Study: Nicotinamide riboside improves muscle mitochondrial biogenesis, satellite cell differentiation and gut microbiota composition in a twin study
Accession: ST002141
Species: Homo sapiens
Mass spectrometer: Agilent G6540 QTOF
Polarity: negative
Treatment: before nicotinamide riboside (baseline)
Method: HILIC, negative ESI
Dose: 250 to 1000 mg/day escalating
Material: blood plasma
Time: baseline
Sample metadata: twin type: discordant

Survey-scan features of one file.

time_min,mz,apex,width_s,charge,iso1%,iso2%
10.14,760.998,1.1e3,6,-,-,-
10.15,586.998,1.3e3,40,-,-,-
10.15,404.997,1.3e3,9,-,-,-
10.15,674.998,1.2e3,78,-,-,-
10.15,598.996,1.1e3,25,-,-,-
10.16,334.994,1.6e3,27,-,-,-
10.16,306.996,1.3e3,6,-,-,-
10.16,570.995,1.3e3,26,-,-,-
10.16,665.002,1.2e3,15,-,-,-
10.16,366.994,1.1e3,21,-,-,-
10.16,605.001,1.1e3,4,-,-,-
10.17,226.994,1.5e3,6,-,-,-
10.17,424.994,1.3e3,7,-,-,-
10.17,278.990,1.2e3,17,-,-,-
10.17,520.994,1.1e3,15,-,-,-
10.18,448.995,1.1e3,28,-,-,-
10.18,494.991,1.1e3,7,-,-,-
10.19,256.988,1.6e3,34,-,-,-
10.19,466.995,1.6e3,53,-,-,-
10.19,336.992,1.4e3,7,-,-,-
10.20,428.994,1.2e3,18,-,-,-
10.20,290.995,1.1e3,13,-,-,-
10.21,386.991,1.5e3,19,-,-,-
10.21,362.991,1.4e3,13,-,-,-
10.21,526.995,1.3e3,7,-,-,-
10.21,596.997,1.1e3,24,-,-,-
10.21,352.991,1.1e3,7,-,-,-
10.21,330.994,1.0e3,10,-,-,-
10.22,650.998,1.3e3,54,-,-,-
10.22,376.992,1.2e3,7,-,-,-
10.22,338.996,1.2e3,4,-,-,-
10.22,511.003,1.1e3,3,-,-,-
10.22,703.001,1.1e3,21,-,-,-
10.23,502.994,1.4e3,76,-,-,-
10.23,670.996,1.1e3,9,-,-,-
10.23,805.002,1.1e3,18,-,-,-
10.24,366.999,1.3e3,9,-,-,-
10.24,254.988,1.1e3,6,-,-,-
10.24,550.989,1.1e3,8,-,-,-
10.24,450.997,1.0e3,7,-,-,-
